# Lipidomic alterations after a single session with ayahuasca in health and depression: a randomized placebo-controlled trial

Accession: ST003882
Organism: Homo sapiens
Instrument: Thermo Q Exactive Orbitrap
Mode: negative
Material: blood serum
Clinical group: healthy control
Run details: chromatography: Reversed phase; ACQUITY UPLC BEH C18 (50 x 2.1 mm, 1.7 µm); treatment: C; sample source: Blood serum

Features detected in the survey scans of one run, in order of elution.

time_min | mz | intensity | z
1.24 | 128.0354 | 6.2e4 | -
1.25 | 719.3442 | 1.4e5 | 1
1.25 | 271.2282 | 8.6e4 | -
1.25 | 275.9712 | 8.0e4 | -
1.27 | 144.0277 | 1.7e5 | -
1.27 | 125.9002 | 1.2e5 | -
1.27 | 382.9155 | 6.7e4 | -
1.28 | 140.9720 | 2.0e5 | -
1.28 | 722.3180 | 8.7e4 | -
1.28 | 449.0977 | 6.8e4 | -
1.28 | 387.2022 | 6.3e4 | -
1.30 | 189.0129 | 9.7e4 | -
1.30 | 202.0262 | 7.2e4 | -
1.30 | 116.0798 | 6.4e4 | -
1.31 | 141.0610 | 2.0e5 | -
1.31 | 406.9361 | 6.9e4 | -
1.31 | 211.9312 | 6.5e4 | -
1.31 | 147.0132 | 6.4e4 | -
1.34 | 434.8865 | 7.7e4 | -
1.34 | 225.1131 | 6.6e4 | -
1.35 | 142.9751 | 1.3e5 | -
1.35 | 146.9185 | 6.4e4 | -
1.36 | 320.9970 | 2.6e5 | -
1.36 | 330.9018 | 1.9e5 | -
1.36 | 142.0121 | 8.5e4 | -
1.36 | 408.8791 | 8.2e4 | -
1.36 | 357.9745 | 8.0e4 | -
1.36 | 203.0287 | 6.3e4 | -
1.38 | 402.9999 | 1.4e5 | -
1.38 | 468.3075 | 7.7e4 | -
1.39 | 412.9050 | 2.0e5 | -
1.39 | 270.9352 | 1.7e5 | -
1.39 | 162.9398 | 1.3e5 | -
1.39 | 352.9381 | 1.2e5 | -
1.39 | 374.9199 | 6.3e4 | -
1.39 | 301.1293 | 6.3e4 | -
1.40 | 473.2179 | 3.7e5 | 1
1.40 | 238.9940 | 1.9e5 | -
1.40 | 141.0624 | 1.6e5 | -
1.40 | 430.8609 | 1.2e5 | -
1.40 | 136.9360 | 7.4e4 | -
1.40 | 450.8352 | 7.1e4 | -
1.41 | 387.2027 | 6.9e4 | -
1.43 | 146.9612 | 1.1e5 | -
1.43 | 172.9499 | 7.6e4 | -
1.43 | 490.8277 | 7.3e4 | -
1.43 | 533.2758 | 6.9e4 | -
1.44 | 146.9719 | 1.2e5 | -
1.45 | 141.0114 | 3.5e5 | -
1.45 | 227.0923 | 6.4e4 | -
1.46 | 512.8637 | 6.5e4 | -
1.49 | 199.0528 | 7.2e4 | -
1.50 | 147.0132 | 6.4e4 | -
1.51 | 144.0278 | 2.0e5 | -
1.52 | 140.9711 | 1.4e5 | -
1.52 | 146.9600 | 1.3e5 | -
1.54 | 448.1741 | 4.1e5 | 1
1.54 | 421.1553 | 2.4e5 | -
1.55 | 445.1993 | 3.0e5 | -
1.55 | 423.1521 | 9.7e4 | -
1.56 | 275.9712 | 6.3e4 | -
1.57 | 225.1860 | 1.3e5 | -
1.57 | 294.9426 | 6.1e4 | -
1.59 | 494.8279 | 9.2e4 | -
1.60 | 125.9000 | 1.1e5 | -
1.60 | 172.9652 | 7.5e4 | -
1.61 | 259.1187 | 7.4e4 | -
1.62 | 274.8795 | 6.6e4 | -
1.64 | 293.9456 | 9.2e4 | -
1.65 | 385.9705 | 1.3e5 | -
1.65 | 361.1872 | 6.4e4 | -
1.66 | 345.1554 | 6.7e4 | -
1.66 | 211.0976 | 6.2e4 | -
1.67 | 290.9060 | 6.9e4 | -
1.69 | 279.9180 | 2.6e5 | -
1.69 | 346.8786 | 2.3e5 | 1
1.69 | 364.9284 | 6.2e4 | -
1.71 | 131.0614 | 7.8e4 | -
1.71 | 470.2789 | 7.4e4 | -
1.71 | 381.0327 | 6.3e4 | -
1.71 | 357.9746 | 6.3e4 | -
1.72 | 433.9551 | 1.1e5 | -
1.72 | 112.0016 | 7.0e4 | -
1.74 | 546.2592 | 1.5e5 | -
1.74 | 451.8750 | 8.2e4 | -
1.75 | 366.8860 | 1.6e5 | -
1.75 | 519.2404 | 6.5e4 | -
1.75 | 231.0874 | 6.5e4 | -
1.75 | 475.8539 | 6.5e4 | -
1.76 | 295.9202 | 1.4e5 | -
1.76 | 130.9922 | 8.9e4 | -
1.76 | 336.8938 | 8.5e4 | -
1.76 | 300.9122 | 7.9e4 | -
1.76 | 436.8581 | 6.9e4 | -
1.76 | 173.0455 | 6.8e4 | -
1.77 | 287.9116 | 2.0e5 | -
1.77 | 229.1444 | 6.9e4 | -
1.77 | 283.1916 | 6.1e4 | -
1.78 | 270.8986 | 8.3e4 | -
1.78 | 406.9362 | 7.5e4 | -
1.78 | 442.2654 | 7.3e4 | -
1.78 | 334.9382 | 7.2e4 | -
1.78 | 253.1443 | 6.8e4 | -
1.78 | 424.8565 | 6.4e4 | -
1.80 | 373.8977 | 1.5e5 | -
1.80 | 393.9045 | 1.3e5 | -
1.80 | 125.9001 | 1.1e5 | -
1.80 | 470.8279 | 6.5e4 | -
1.80 | 117.0194 | 6.2e4 | -
1.81 | 364.8891 | 3.6e5 | -
1.81 | 376.8912 | 1.2e5 | -
1.81 | 172.9501 | 7.6e4 | -
1.81 | 270.9264 | 7.4e4 | -
1.81 | 376.9439 | 6.8e4 | -
1.81 | 412.8740 | 6.6e4 | -
1.82 | 294.8883 | 1.8e5 | -
1.82 | 442.8665 | 9.9e4 | -
1.82 | 211.9312 | 6.3e4 | -
1.83 | 469.2840 | 2.4e5 | -
1.83 | 334.8967 | 1.7e5 | -
1.83 | 469.8855 | 1.2e5 | -
1.86 | 146.9727 | 1.3e5 | -
1.88 | 140.9734 | 3.9e5 | -
1.88 | 500.9161 | 3.1e5 | 1
1.88 | 194.9399 | 1.8e5 | -
1.88 | 174.0020 | 1.1e5 | -
1.88 | 358.8913 | 8.7e4 | -
1.88 | 343.1760 | 6.4e4 | -
1.90 | 478.9339 | 3.7e5 | 1
1.90 | 200.9452 | 3.2e5 | -
1.90 | 263.0127 | 3.0e5 | -
1.90 | 500.9704 | 2.8e5 | -
1.90 | 496.8902 | 2.0e5 | -
1.90 | 181.0095 | 1.8e5 | -
1.90 | 537.0165 | 1.6e5 | -
1.90 | 582.9192 | 1.5e5 | -
1.90 | 582.9735 | 1.3e5 | -
1.90 | 604.9547 | 1.3e5 | -
1.90 | 283.0287 | 1.2e5 | -
1.90 | 578.8929 | 1.2e5 | -
1.90 | 444.9850 | 1.1e5 | -
1.90 | 398.9274 | 1.1e5 | -
1.90 | 168.0027 | 1.0e5 | -
1.90 | 344.9305 | 8.7e4 | -
1.90 | 183.0047 | 8.2e4 | -
1.90 | 407.1872 | 7.3e4 | -
1.90 | 276.9919 | 7.0e4 | -
1.90 | 426.9332 | 6.4e4 | -
1.90 | 366.9935 | 6.3e4 | -
1.91 | 320.9971 | 4.0e5 | -
1.91 | 345.0154 | 3.7e5 | -
1.91 | 455.0137 | 3.2e5 | -
1.91 | 522.9521 | 3.0e5 | -
1.91 | 118.9696 | 2.7e5 | -
1.91 | 633.0356 | 2.7e5 | -
1.91 | 282.9482 | 2.5e5 | -
1.91 | 127.9965 | 2.4e5 | -
1.91 | 463.0124 | 2.4e5 | -
1.91 | 362.9819 | 2.4e5 | -
1.91 | 485.0033 | 2.1e5 | -
1.91 | 280.9791 | 1.8e5 | -
1.91 | 364.9513 | 1.6e5 | -
1.91 | 194.9886 | 9.6e4 | -
1.91 | 337.2359 | 9.0e4 | -
1.91 | 578.8381 | 8.1e4 | -
1.91 | 371.1703 | 7.9e4 | -
1.91 | 440.8949 | 7.9e4 | -
1.91 | 446.9546 | 7.9e4 | -
1.91 | 374.9198 | 7.5e4 | -
1.91 | 197.0205 | 7.3e4 | -
1.91 | 518.8714 | 6.8e4 | -
1.92 | 427.0189 | 1.6e5 | -
1.92 | 256.9581 | 1.6e5 | -
1.92 | 198.9756 | 9.5e4 | -
1.92 | 638.8591 | 8.4e4 | -
1.92 | 322.9486 | 8.2e4 | -
1.92 | 560.9372 | 8.0e4 | -
1.92 | 256.9651 | 6.5e4 | -
1.92 | 155.0324 | 6.3e4 | -
1.93 | 336.9097 | 3.6e5 | 1
1.93 | 197.9632 | 2.4e5 | -
1.93 | 230.0282 | 1.6e5 | -
1.93 | 556.8567 | 1.5e5 | 1
1.93 | 397.9310 | 1.1e5 | -
1.93 | 327.0005 | 8.9e4 | -
1.93 | 111.0200 | 7.0e4 | -
1.93 | 416.8843 | 6.6e4 | -
1.95 | 176.9838 | 1.1e5 | -
1.95 | 255.1239 | 7.1e4 | -
1.96 | 144.0277 | 2.8e5 | -
1.97 | 616.8239 | 7.4e4 | -
1.98 | 285.2073 | 6.6e4 | -
1.98 | 226.1450 | 6.5e4 | -
2.00 | 172.9645 | 7.4e4 | -
2.01 | 146.9721 | 1.2e5 | -
2.02 | 172.9498 | 7.2e4 | -
2.02 | 123.0565 | 6.3e4 | -
2.03 | 467.3126 | 1.4e5 | -
2.03 | 314.8734 | 7.8e4 | -
2.06 | 537.3466 | 3.4e5 | -
2.06 | 540.3215 | 2.7e5 | -
2.06 | 442.2661 | 1.8e5 | -
2.06 | 818.5860 | 1.6e5 | -
2.06 | 470.2797 | 1.4e5 | -
2.06 | 125.9002 | 1.0e5 | -
2.06 | 842.5911 | 8.1e4 | -
2.06 | 844.6047 | 7.0e4 | -
2.07 | 475.8535 | 7.0e4 | -
2.08 | 214.9686 | 8.3e4 | -
2.11 | 275.1501 | 6.9e4 | -
2.13 | 141.0628 | 1.3e5 | -
2.15 | 313.1654 | 9.0e4 | -
2.15 | 172.9655 | 8.6e4 | -
2.15 | 374.9488 | 6.4e4 | -
2.17 | 146.9183 | 7.0e4 | -
2.17 | 175.9542 | 6.2e4 | -
2.18 | 172.9501 | 7.9e4 | -
2.20 | 146.9728 | 1.1e5 | -
2.20 | 125.9002 | 1.0e5 | -
2.20 | 117.0558 | 8.7e4 | -
2.20 | 367.8859 | 6.2e4 | -
2.22 | 451.8753 | 6.7e4 | -
2.23 | 274.8795 | 7.9e4 | -
2.26 | 327.2330 | 1.4e5 | -
2.27 | 144.0278 | 1.3e5 | -
2.27 | 408.8793 | 6.9e4 | -
2.27 | 229.1444 | 6.4e4 | -
2.28 | 162.9398 | 7.2e4 | -
2.28 | 139.0231 | 6.3e4 | -
2.29 | 330.9018 | 1.3e5 | -
2.29 | 243.1601 | 6.3e4 | -
2.31 | 270.9352 | 8.6e4 | -
2.32 | 430.8609 | 9.1e4 | -
2.32 | 172.1062 | 8.0e4 | -
2.34 | 392.8510 | 6.1e4 | -
2.38 | 343.1761 | 6.9e4 | -
2.39 | 125.9002 | 8.2e4 | -
2.39 | 547.2607 | 7.0e4 | -
2.39 | 301.1657 | 6.5e4 | -
2.39 | 301.1294 | 6.3e4 | -
2.42 | 141.0114 | 2.9e5 | -
2.42 | 279.9179 | 1.9e5 | -
2.42 | 543.2844 | 9.8e4 | -
2.46 | 654.8085 | 1.1e5 | -
2.49 | 141.0116 | 2.9e5 | -
2.49 | 436.8583 | 9.8e4 | -
2.49 | 125.8999 | 8.7e4 | -
2.49 | 335.2204 | 8.1e4 | -
2.49 | 349.2053 | 7.5e4 | -
2.49 | 310.9566 | 6.9e4 | -
2.50 | 142.9098 | 7.2e4 | -
2.50 | 394.9025 | 6.5e4 | -
2.52 | 275.9713 | 7.9e4 | -
2.53 | 311.9017 | 3.8e5 | -
2.53 | 274.9719 | 3.7e5 | -
2.53 | 140.9724 | 1.4e5 | -
2.53 | 352.9488 | 1.2e5 | -
2.54 | 129.0194 | 8.4e4 | -
2.55 | 334.9928 | 8.4e4 | -
2.55 | 470.8853 | 6.1e4 | -
2.57 | 452.8728 | 8.8e4 | -
2.57 | 117.0194 | 7.0e4 | -
2.60 | 141.0264 | 6.3e4 | -
2.62 | 146.9718 | 1.1e5 | -
2.62 | 513.8384 | 6.6e4 | -
2.63 | 141.0118 | 2.8e5 | -
2.63 | 165.0193 | 7.2e4 | -
2.63 | 251.1483 | 7.0e4 | -
2.63 | 230.9347 | 6.3e4 | -
2.64 | 537.3467 | 1.8e5 | -
2.64 | 540.3213 | 1.1e5 | -
2.64 | 294.9426 | 8.8e4 | -
2.64 | 172.9647 | 8.1e4 | -
2.65 | 141.0614 | 1.4e5 | -
2.65 | 172.9500 | 7.7e4 | -
2.65 | 290.8835 | 7.4e4 | -
2.65 | 412.8248 | 6.7e4 | -
2.65 | 452.2941 | 6.6e4 | -
2.65 | 431.2285 | 6.4e4 | -
2.65 | 415.2338 | 6.2e4 | -
2.67 | 430.8357 | 1.8e5 | -
2.67 | 146.9598 | 1.2e5 | -
2.67 | 125.9001 | 7.4e4 | -
2.67 | 375.1661 | 6.8e4 | -
2.68 | 136.9360 | 7.9e4 | -
2.69 | 303.2330 | 3.5e5 | 1
2.69 | 467.3126 | 1.4e5 | -
2.69 | 572.8055 | 1.4e5 | -
2.72 | 512.8386 | 1.4e5 | -
2.72 | 172.9649 | 7.9e4 | -
2.72 | 403.1972 | 6.6e4 | -
2.74 | 205.1598 | 1.3e5 | -
2.74 | 225.1134 | 7.0e4 | -
2.75 | 234.9288 | 1.1e5 | -
2.77 | 253.1445 | 7.3e4 | -
2.78 | 146.9721 | 1.0e5 | -
2.79 | 141.0114 | 2.9e5 | -
2.79 | 294.8884 | 2.7e5 | -
2.79 | 141.0626 | 1.2e5 | -
2.80 | 435.8610 | 1.2e5 | -
2.80 | 146.9599 | 1.1e5 | -
2.80 | 494.8280 | 1.0e5 | -
2.81 | 293.8912 | 3.5e5 | -
2.81 | 312.8989 | 2.6e5 | -
2.81 | 431.8353 | 7.8e4 | -
2.83 | 293.9456 | 9.9e4 | -
2.83 | 350.8501 | 7.5e4 | -
2.83 | 345.1555 | 6.8e4 | -
2.83 | 426.8531 | 6.3e4 | -
2.84 | 141.0116 | 2.5e5 | -
2.85 | 375.8940 | 1.8e5 | -
2.85 | 382.9416 | 6.4e4 | -
2.86 | 371.8683 | 2.1e5 | -
2.86 | 183.0047 | 7.4e4 | -
2.89 | 475.8537 | 7.6e4 | -
2.89 | 173.0455 | 7.1e4 | -
2.89 | 197.1183 | 6.3e4 | -
2.90 | 125.9001 | 1.0e5 | -
2.90 | 172.9655 | 7.4e4 | -
2.90 | 141.0260 | 6.3e4 | -
2.91 | 145.0870 | 7.2e4 | -
2.91 | 573.8051 | 6.2e4 | -
2.94 | 127.8974 | 6.8e4 | -
2.94 | 381.0331 | 6.7e4 | -
2.94 | 550.7692 | 6.7e4 | -
2.95 | 470.8281 | 8.3e4 | -
2.96 | 141.0629 | 1.1e5 | -
2.96 | 375.2025 | 6.7e4 | -
2.98 | 547.8629 | 9.8e4 | -
2.98 | 235.9210 | 8.2e4 | -
2.98 | 153.0922 | 6.2e4 | -
2.98 | 231.0873 | 6.1e4 | -
2.99 | 361.2360 | 2.5e5 | 1
2.99 | 149.0094 | 7.1e4 | -
3.00 | 375.2208 | 2.4e5 | 1
3.00 | 131.0350 | 6.4e4 | -
3.01 | 315.9274 | 4.0e5 | -
3.01 | 125.9001 | 9.0e4 | -
3.01 | 352.8571 | 8.0e4 | -
3.01 | 182.9887 | 6.2e4 | -
3.03 | 328.9590 | 2.6e5 | -
3.03 | 146.9720 | 1.2e5 | -
3.03 | 267.2331 | 6.6e4 | -
3.06 | 433.9552 | 1.7e5 | -
3.06 | 431.2287 | 6.5e4 | -
3.06 | 493.3387 | 6.1e4 | -
3.07 | 140.9721 | 1.4e5 | -
3.07 | 303.1451 | 6.2e4 | -
3.09 | 141.0114 | 2.6e5 | -
3.09 | 393.9043 | 1.8e5 | -
3.09 | 256.9195 | 1.6e5 | -
3.09 | 300.9122 | 8.3e4 | -
3.10 | 367.8857 | 7.8e4 | -
3.10 | 387.2025 | 6.5e4 | -
3.11 | 113.0245 | 6.2e4 | -
3.12 | 146.9612 | 1.1e5 | -
3.12 | 131.0615 | 7.4e4 | -
3.12 | 172.9502 | 7.3e4 | -
3.12 | 230.9346 | 7.1e4 | -
3.12 | 145.0870 | 7.1e4 | -
3.14 | 146.9735 | 8.9e4 | -
3.14 | 418.3256 | 7.6e4 | -
3.15 | 146.9600 | 1.2e5 | -
3.15 | 329.2488 | 8.7e4 | -
3.15 | 259.1189 | 7.9e4 | -
3.15 | 412.8242 | 6.6e4 | -
3.16 | 468.8368 | 9.0e4 | -
3.17 | 376.9440 | 6.6e4 | -
3.19 | 290.9061 | 1.1e5 | -
3.19 | 401.2180 | 8.4e4 | -
3.20 | 217.0871 | 1.8e5 | -
3.20 | 572.8760 | 7.2e4 | -
3.20 | 147.0132 | 7.0e4 | -
3.20 | 448.9970 | 6.2e4 | -
3.21 | 621.0011 | 6.4e4 | -
3.21 | 519.2800 | 6.4e4 | -
3.22 | 174.9924 | 2.5e5 | -
3.22 | 216.9204 | 1.6e5 | -
3.22 | 128.0046 | 6.3e4 | -
3.23 | 188.9718 | 7.0e4 | -
3.25 | 217.0171 | 1.7e5 | -
3.25 | 550.8399 | 9.7e4 | -
3.25 | 340.2031 | 8.2e4 | -
3.25 | 139.0766 | 6.6e4 | -
3.26 | 287.9116 | 3.6e5 | -
3.26 | 302.9991 | 1.4e5 | -
3.26 | 457.9985 | 1.3e5 | -
3.26 | 490.8732 | 1.3e5 | -
3.26 | 221.9994 | 1.1e5 | -
3.26 | 256.9580 | 9.3e4 | -
3.26 | 494.8991 | 8.5e4 | -
3.26 | 155.1078 | 7.2e4 | -
3.26 | 570.8145 | 6.5e4 | -
3.27 | 336.8937 | 1.5e5 | -
3.27 | 301.0107 | 1.3e5 | -
3.27 | 175.0976 | 8.1e4 | -
3.27 | 389.1820 | 6.5e4 | -
3.27 | 146.9183 | 6.5e4 | -
3.28 | 538.9986 | 2.3e5 | -
3.28 | 467.3133 | 2.3e5 | -
